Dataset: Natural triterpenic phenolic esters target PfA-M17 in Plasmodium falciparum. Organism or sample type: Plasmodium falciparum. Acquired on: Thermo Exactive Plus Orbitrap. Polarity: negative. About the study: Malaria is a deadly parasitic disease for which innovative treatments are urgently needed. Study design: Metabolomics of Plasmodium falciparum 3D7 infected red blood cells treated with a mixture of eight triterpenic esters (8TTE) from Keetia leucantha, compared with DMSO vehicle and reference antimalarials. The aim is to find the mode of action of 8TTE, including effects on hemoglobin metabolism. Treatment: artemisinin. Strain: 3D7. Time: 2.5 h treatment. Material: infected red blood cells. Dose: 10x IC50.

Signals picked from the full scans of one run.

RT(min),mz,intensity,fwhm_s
20.08,306.208,3.8e6,5
20.08,455.313,1.4e6,39
20.08,378.265,1.2e6,5
20.08,304.169,9.8e5,4
20.09,348.218,1.6e6,6
20.09,286.203,1.5e6,7
20.09,423.287,1.3e6,35
20.09,495.345,7.7e5,13
20.09,386.292,7.6e5,6
20.09,265.181,7.5e5,5
20.09,371.248,5.1e5,6
20.10,409.308,4.6e6,5
20.10,297.219,3.1e6,7
20.10,335.271,1.9e6,7
20.10,554.527,1.6e6,6
20.10,288.218,1.5e6,5
20.10,526.387,1.4e6,6
20.10,253.192,8.8e5,7
20.10,339.302,7.5e5,7
20.10,378.338,6.3e5,4
20.11,465.370,1.7e6,5
20.11,341.197,6.8e5,7
20.11,344.200,5.5e5,5
20.11,373.263,8.7e5,6
20.11,493.329,8.5e5,9
20.12,479.386,1.9e6,7
20.12,372.287,1.2e6,6
20.13,358.260,2.9e6,7
20.13,365.281,2.5e6,11
20.13,398.292,8.0e5,31
20.14,302.234,2.5e6,6
20.14,401.258,1.9e6,6
20.14,461.303,1.1e6,7
20.14,374.255,1.0e6,10
20.14,592.434,8.2e5,6
20.15,361.271,3.4e6,4
20.15,287.234,4.7e5,4
20.16,650.512,7.1e5,5
20.17,292.192,4.6e6,6
20.17,481.402,1.7e6,6
20.17,373.235,1.2e6,9
20.17,320.200,1.0e6,10
20.17,430.329,8.4e5,14
20.17,569.454,6.0e5,4
20.18,338.271,1.6e6,7
20.18,297.207,4.7e5,5
20.20,567.438,1.8e6,4
20.20,346.240,1.6e6,5
20.20,378.265,1.4e6,6
20.20,484.376,1.3e6,5
20.20,465.298,1.2e6,12
20.20,654.543,9.8e5,4
20.20,433.346,9.5e5,5
20.20,433.271,6.4e5,9
20.20,475.318,5.4e5,7
20.20,460.332,4.9e5,6
20.20,251.177,4.9e5,4
20.21,371.292,4.8e6,11
20.21,393.277,4.7e6,7
20.21,318.185,3.5e6,5
20.21,296.223,2.6e6,4
20.21,509.360,2.1e6,5
20.21,453.298,1.8e6,7
20.21,347.234,1.6e6,6
20.21,400.234,5.5e5,7
20.21,424.307,5.1e5,7
20.22,405.276,1.7e6,13
20.22,328.250,1.4e6,7
20.22,313.214,1.2e6,10
20.22,562.423,1.1e6,4
20.22,367.213,8.8e5,4
20.22,417.276,7.0e5,9
20.22,482.360,6.8e5,6
20.22,341.226,6.4e5,6
20.22,327.265,5.8e5,6
20.22,464.302,5.4e5,6
20.23,283.239,4.9e6,7
20.23,448.307,1.3e6,5
20.23,553.423,5.7e5,5
20.24,270.208,4.2e6,7
20.24,465.370,2.9e6,5
20.24,380.245,1.9e6,5
20.24,412.271,1.7e6,7
20.24,330.265,6.9e5,6
20.25,429.297,3.5e6,16
20.25,405.253,1.4e6,7
20.25,546.428,6.7e5,4
20.25,515.334,6.5e5,7
20.25,447.323,6.5e5,6
20.25,277.229,5.4e5,5
20.25,445.292,4.7e5,17
20.26,401.302,2.6e6,8
20.26,408.276,2.4e6,5
20.26,537.428,1.1e6,4
20.26,399.259,7.6e5,10
20.26,596.429,6.6e5,7
20.26,371.255,2.2e6,9
20.26,302.189,2.0e6,5
20.26,533.433,1.7e6,4
20.26,416.266,1.5e6,7
20.26,493.365,1.0e6,7
20.26,473.279,9.4e5,7
20.26,497.397,6.3e5,8
20.26,408.312,5.6e5,5
20.26,444.308,5.4e5,7
20.27,551.444,6.6e5,6
20.28,309.255,3.0e6,5
20.28,345.232,1.9e6,4
20.28,288.218,1.8e6,6
20.28,437.303,1.7e6,42
20.28,310.239,1.1e6,6
20.28,431.292,7.5e5,7
20.28,347.229,6.2e5,5
20.28,497.324,5.9e5,8
20.28,415.354,5.8e5,7
20.28,362.254,5.6e5,8
20.28,353.318,5.0e5,12
20.29,463.318,3.4e6,5
20.29,387.287,2.6e6,7
20.29,469.329,1.8e6,15
20.29,455.422,7.0e5,13
20.29,439.274,6.6e5,4
20.30,441.334,1.6e6,11
20.31,568.543,1.0e6,6
20.31,401.266,8.3e5,6
20.32,415.318,3.5e6,16
20.32,619.437,3.1e6,3
20.32,350.234,2.9e6,7
20.32,361.250,1.3e6,12
20.32,391.274,9.8e5,13
20.33,334.239,1.4e6,8
20.33,264.169,9.9e5,11
20.33,410.303,7.4e5,6
20.33,277.181,5.0e5,7
20.34,398.255,3.4e6,11
20.34,329.245,1.1e6,9
20.34,433.248,7.6e5,5
20.35,335.234,4.2e6,6
20.35,443.386,7.9e5,6
20.36,466.365,1.2e6,6
20.37,385.308,1.4e6,9
20.37,390.266,4.7e5,6
20.38,297.255,3.8e6,4
20.38,333.232,2.7e6,4
20.38,335.229,9.0e5,4
20.38,390.290,6.7e5,6
20.38,333.227,6.1e5,5
20.39,414.334,2.3e6,6
20.39,435.287,2.2e6,9
20.39,340.213,2.0e6,18
20.39,461.303,1.4e6,9
20.39,479.313,8.1e5,51
20.39,354.313,7.7e5,5
20.40,375.242,9.8e5,6
20.40,279.244,7.9e5,4
20.40,420.276,6.7e5,6
20.40,297.153,5.5e5,6
20.40,354.266,5.0e6,6
20.40,465.298,1.5e6,6
20.40,471.381,9.5e5,7
20.40,434.292,6.3e5,7
20.41,437.339,2.5e6,6
20.41,308.224,1.1e6,8
20.42,469.438,7.8e5,11
20.42,364.261,6.2e5,5
20.42,407.281,4.9e5,4
20.43,400.271,7.0e5,8
20.43,265.181,6.5e5,7
20.44,640.491,4.7e5,5
20.45,262.182,2.9e6,7
20.45,336.255,9.9e5,19
20.46,331.261,9.6e5,6
20.46,570.449,8.4e5,6
20.46,624.496,6.7e5,6
20.47,332.225,4.0e6,10
20.47,343.297,3.2e6,6
20.47,375.236,1.1e6,4
20.48,368.245,2.8e6,6
20.48,376.233,2.4e6,5
20.48,455.386,2.1e6,7
20.48,331.229,8.2e5,4
20.49,397.308,3.6e6,6
20.49,407.292,2.2e6,6
20.49,250.181,1.5e6,11
20.49,347.234,1.1e6,6
20.49,467.313,1.1e6,8
20.49,393.349,1.0e6,6
20.50,373.263,8.7e5,5
20.50,447.308,5.6e5,8
20.51,267.208,4.7e6,6
20.51,340.250,3.8e6,19
20.51,425.339,3.2e6,6
20.51,371.328,9.5e5,5
20.51,676.163,7.6e5,11
20.51,428.266,6.2e5,10
20.51,323.271,6.0e5,17
20.52,481.402,2.9e6,9
20.52,365.281,2.4e6,6
20.52,414.298,2.0e6,7
20.52,413.284,5.9e5,5
